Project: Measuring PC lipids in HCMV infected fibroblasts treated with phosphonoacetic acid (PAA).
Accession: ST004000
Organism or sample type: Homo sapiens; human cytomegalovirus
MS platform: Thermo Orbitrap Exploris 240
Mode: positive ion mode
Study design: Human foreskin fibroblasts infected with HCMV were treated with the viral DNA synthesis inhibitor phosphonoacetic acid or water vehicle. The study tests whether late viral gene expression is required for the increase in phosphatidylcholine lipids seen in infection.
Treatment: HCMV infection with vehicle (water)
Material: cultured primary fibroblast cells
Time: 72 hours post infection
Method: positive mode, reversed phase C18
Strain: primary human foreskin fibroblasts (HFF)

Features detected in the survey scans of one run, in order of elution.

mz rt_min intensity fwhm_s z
631.5645 7.13 1.3e6 9 -
1473.0723 7.13 9.4e5 4 -
266.2842 7.15 7.0e6 6 1
506.4929 7.15 2.4e6 4 -
524.5036 7.15 2.3e6 4 -
794.5928 7.15 1.5e6 4 -
268.2999 7.16 9.2e5 5 -
790.5361 7.18 3.7e6 6 1
1516.1293 7.18 1.0e6 10 1
804.5505 7.20 3.2e6 10 1
796.5250 7.20 1.5e6 13 1
802.6073 7.20 1.1e6 11 1
758.5691 7.21 1.9e8 13 1
782.5693 7.21 6.2e7 11 1
780.5514 7.21 9.2e6 16 1
916.5253 7.21 1.4e6 11 1
842.6265 7.21 1.2e6 5 1
766.5379 7.23 1.7e7 7 1
788.5190 7.23 2.7e6 7 1
832.5849 7.24 6.9e6 10 1
690.5432 7.24 3.5e6 11 1
536.1652 7.24 1.8e6 4 1
771.5727 7.26 1.7e6 20 -
750.5862 7.26 9.7e5 5 1
790.5590 7.28 1.4e7 15 1
728.6034 7.28 2.1e6 4 1
674.5118 7.28 1.5e6 8 1
526.2926 7.29 1.1e6 9 -
746.5692 7.31 4.8e7 11 1
731.6060 7.31 1.3e7 9 1
840.5747 7.31 1.7e6 16 1
834.5239 7.31 9.3e5 13 1
808.5848 7.32 3.9e7 12 1
502.2927 7.32 3.8e6 10 1
830.5666 7.32 2.1e6 9 1
778.5351 7.32 2.0e6 5 1
753.5883 7.32 1.0e6 8 1
692.5588 7.34 4.8e6 12 1
748.5281 7.36 1.3e7 5 1
770.5094 7.36 2.8e6 6 1
520.5085 7.40 5.4e7 5 1
538.5191 7.40 4.6e7 5 1
639.6395 7.40 1.2e7 5 1
625.6239 7.40 8.0e6 5 1
746.5100 7.40 6.3e6 6 1
1098.0129 7.40 6.2e6 4 1
560.5009 7.40 4.7e6 6 1
611.6083 7.40 4.2e6 5 1
582.5565 7.40 2.9e6 5 1
597.5927 7.40 2.9e6 5 1
1076.0317 7.40 2.3e6 4 -
576.4751 7.40 1.6e6 5 1
950.7780 7.40 1.5e6 5 1
1449.0494 7.40 8.6e5 4 -
724.5276 7.42 4.1e7 6 1
794.6266 7.42 5.4e6 9 1
796.5851 7.42 3.5e6 11 -
743.5419 7.42 2.1e6 5 -
700.5274 7.42 1.9e6 10 -
502.4980 7.42 1.5e6 5 -
1132.7712 7.42 1.4e6 5 1
816.5743 7.42 1.3e6 16 -
768.4911 7.42 9.7e5 4 -
816.6080 7.42 8.8e5 5 1
764.5738 7.43 8.9e7 6 1
750.5593 7.43 6.3e7 6 1
663.4534 7.43 4.6e7 5 1
772.5848 7.43 2.7e7 10 1
722.5272 7.43 1.6e7 5 1
680.4800 7.43 1.4e7 6 1
736.5428 7.43 1.4e7 5 1
716.5588 7.43 7.0e6 11 1
707.4909 7.43 2.7e6 5 -
1200.9645 7.43 2.5e6 4 1
1342.9276 7.43 1.3e6 4 -
778.5538 7.43 1.3e6 5 -
1071.7623 7.43 1.0e6 4 -
819.6588 7.43 9.8e5 4 -
577.5189 7.43 9.8e5 6 -
734.5692 7.45 6.9e7 9 1
718.5380 7.45 3.6e7 6 1
834.6004 7.45 6.6e6 22 1
774.5434 7.45 5.8e6 6 1
740.5199 7.45 5.4e6 5 1
778.5896 7.45 2.4e6 6 1
742.5739 7.45 2.2e6 20 -
784.5848 7.47 5.8e7 15 1
718.5741 7.47 2.5e7 10 1
797.5883 7.47 2.0e6 12 -
740.5561 7.47 1.0e6 9 -
757.6215 7.47 1.0e6 7 -
820.6413 7.48 1.7e6 8 1
1484.1046 7.48 1.6e6 7 1
565.5664 7.50 7.8e6 7 1
652.6712 7.50 3.4e6 7 1
772.5250 7.50 3.1e6 7 1
1265.8462 7.50 3.0e6 5 1
1494.1476 7.50 1.8e6 7 1
1359.8483 7.50 1.7e6 5 1
1478.1187 7.50 1.3e6 6 -
